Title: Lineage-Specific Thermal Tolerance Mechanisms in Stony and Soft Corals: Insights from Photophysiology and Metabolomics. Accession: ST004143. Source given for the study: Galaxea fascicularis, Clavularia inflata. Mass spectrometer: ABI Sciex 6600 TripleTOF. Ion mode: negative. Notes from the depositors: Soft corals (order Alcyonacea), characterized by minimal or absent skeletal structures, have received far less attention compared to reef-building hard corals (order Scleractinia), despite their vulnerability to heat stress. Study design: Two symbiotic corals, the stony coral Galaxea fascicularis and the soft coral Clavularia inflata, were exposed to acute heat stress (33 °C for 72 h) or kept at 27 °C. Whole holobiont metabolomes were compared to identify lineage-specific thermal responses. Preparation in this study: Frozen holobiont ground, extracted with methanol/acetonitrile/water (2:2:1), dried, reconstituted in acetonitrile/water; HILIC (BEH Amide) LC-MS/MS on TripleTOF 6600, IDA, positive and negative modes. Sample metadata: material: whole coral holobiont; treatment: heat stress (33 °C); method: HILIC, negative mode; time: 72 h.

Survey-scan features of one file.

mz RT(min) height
936.6505 2.47 6.7e4
1045.5710 2.48 5.3e4
1019.5598 2.51 2.9e5
1005.5332 2.52 6.0e4
1015.5606 2.53 8.1e4
991.5267 2.54 8.4e5
1017.5770 2.54 2.8e5
993.5342 2.55 3.4e6
979.5166 2.56 5.1e4
989.5445 2.57 4.5e4
967.5190 2.58 4.1e6
965.5022 2.58 6.2e5
931.5402 2.58 2.1e5
945.5310 2.60 7.6e5
943.5141 2.60 4.1e5
134.0476 2.61 1.8e6
941.5007 2.61 2.5e5
279.0382 2.61 1.5e5
107.0361 2.61 5.2e4
243.0617 2.61 4.9e4
521.2855 2.61 4.1e4
555.2833 2.62 1.5e6
923.5463 2.62 1.2e5
925.5568 2.62 1.1e5
939.4870 2.62 4.0e4
1163.4731 2.63 1.2e5
919.5164 2.63 8.5e4
643.1605 2.64 5.7e6
667.2031 2.64 1.7e5
742.2367 2.64 9.2e4
649.2022 2.64 6.9e4
778.2133 2.64 5.7e4
607.1808 2.64 5.2e4
897.5328 2.66 7.5e4
1025.5205 2.67 8.3e4
481.2558 2.67 4.9e4
215.0326 2.68 5.1e4
527.2523 2.70 9.0e4
130.8891 2.73 9.2e4
128.8921 2.73 7.6e4
1009.5271 2.73 3.7e4
302.0659 2.74 1.1e5
135.0317 2.74 8.1e4
422.9755 2.74 6.1e4
802.5571 2.75 3.7e4
555.2839 2.77 1.7e6
649.2040 2.77 7.1e4
645.1409 2.79 2.1e5
678.4145 2.81 2.4e5
658.1707 2.83 4.2e4
527.2520 2.84 5.2e4
742.4567 2.91 3.7e4
659.1532 2.93 3.5e5
1157.6983 2.93 5.8e4
692.2553 2.93 4.9e4
606.3289 2.93 4.4e4
690.2565 2.93 3.9e4
596.3354 2.94 6.1e6
546.3420 2.94 4.0e5
620.3780 2.94 2.2e5
542.3357 2.94 3.6e4
671.5109 2.95 1.7e5
602.2998 2.95 7.8e4
393.1113 2.95 5.1e4
577.2990 2.96 4.9e4
1025.6765 2.96 4.4e4
657.4972 2.97 1.2e6
552.3641 2.97 6.2e4
590.1545 2.97 5.3e4
655.4793 2.97 5.2e4
570.3188 2.98 4.0e5
490.3281 2.98 3.9e4
514.3042 2.99 3.8e4
528.3071 3.00 1.4e5
325.2010 3.00 5.7e4
558.2341 3.00 4.6e4
759.3240 3.00 4.3e4
909.5489 3.00 3.8e4
464.3136 3.01 3.0e6
913.5799 3.01 5.4e5
911.5625 3.01 1.2e5
901.6026 3.01 5.4e4
929.6339 3.01 5.1e4
462.2974 3.02 8.3e5
450.2962 3.03 9.1e4
586.3614 3.03 8.8e4
500.2759 3.03 3.9e4
524.3336 3.04 1.1e5
544.3039 3.04 7.5e4
838.5574 3.05 6.8e4
436.2831 3.06 4.6e6
873.5727 3.06 9.7e4
959.6422 3.06 8.5e4
530.2042 3.06 5.1e4
337.1397 3.06 4.6e4
558.3315 3.07 1.1e6
508.3392 3.07 1.8e5
959.6464 3.07 1.1e5
329.1233 3.07 5.1e4
628.3235 3.08 1.6e5
462.2234 3.08 1.6e5
252.0639 3.08 4.7e4
572.3817 3.08 4.6e4
283.0928 3.08 4.4e4
610.3121 3.08 3.8e4
530.3010 3.09 5.5e5
544.3522 3.09 3.8e5
582.3765 3.09 3.5e5
655.5165 3.09 4.0e4
335.0434 3.09 3.8e4
190.0541 3.11 7.1e4
652.3691 3.11 5.9e4
301.0921 3.11 4.1e4
71.0142 3.12 4.6e4
229.0023 3.12 3.7e4
641.5020 3.13 1.9e5
673.4922 3.13 1.6e5
1049.6783 3.13 5.0e4
554.3474 3.14 2.2e6
568.3981 3.14 1.5e6
494.3602 3.14 1.4e5
552.3634 3.14 8.3e4
1063.7309 3.14 6.8e4
246.0444 3.15 4.3e5
493.0944 3.15 1.8e5
741.3754 3.15 1.0e5
755.4274 3.15 6.6e4
1035.6989 3.15 4.6e4
480.3096 3.16 8.3e5
168.0666 3.16 2.7e5
202.0541 3.16 2.6e5
138.0558 3.16 6.4e4
1186.5612 3.16 5.1e4
142.0330 3.16 3.7e4
975.4878 3.17 1.8e5
939.5107 3.17 1.5e5
727.3965 3.17 1.5e5
961.6612 3.17 7.1e4
999.5303 3.17 4.9e4
478.2931 3.18 1.2e5
682.3782 3.18 5.2e4
667.2847 3.18 3.9e4
636.3734 3.18 3.7e4
540.3672 3.19 4.9e6
1021.7193 3.19 1.7e5
516.3214 3.19 1.3e5
543.3559 3.19 8.1e4
947.6808 3.19 7.3e4
526.3483 3.19 5.1e4
698.3549 3.19 4.8e4
466.3299 3.20 1.2e6
426.1055 3.20 4.7e4
452.2766 3.22 5.1e4
464.3131 3.23 3.5e5
1002.5043 3.23 4.2e4
652.3683 3.26 3.9e4
438.2988 3.27 6.9e5
248.9738 3.34 5.8e5
155.0018 3.41 6.2e4
122.0246 3.41 4.5e4
151.0262 3.44 2.0e5
673.3432 3.44 1.8e5
736.3408 3.44 5.0e4
733.3646 3.45 2.1e5
243.0441 3.47 3.8e4
671.3260 3.50 3.7e4
280.0491 3.59 5.6e4
776.5058 3.62 5.3e4
261.0281 3.63 4.5e4
189.0409 3.67 2.7e5
572.2979 3.68 1.2e5
324.0654 3.70 5.3e4
557.3288 3.70 4.0e4
647.3124 3.72 5.7e4
280.0490 3.76 6.2e4
201.0257 3.79 1.5e5
152.0390 3.83 3.0e5
524.2977 3.83 1.5e5
226.0756 3.83 1.5e5
256.0856 3.84 9.6e4
182.0489 3.84 6.8e4
522.2823 3.84 5.3e4
647.3184 3.84 3.7e4
599.3179 3.90 7.0e4
217.0032 4.01 1.8e5
283.0776 4.10 3.7e4
218.1033 4.31 1.1e5
130.0877 4.33 5.1e5
176.0925 4.34 2.5e5
761.4871 4.34 1.6e5
527.3284 4.34 1.1e5
644.4066 4.34 1.0e5
293.1712 4.34 9.2e4
1112.7220 4.34 7.4e4
878.5660 4.35 2.1e5
995.6440 4.35 1.1e5
351.1762 4.44 5.6e4
161.0451 4.48 4.1e4
359.0136 4.49 4.0e4
217.0032 4.50 2.4e5
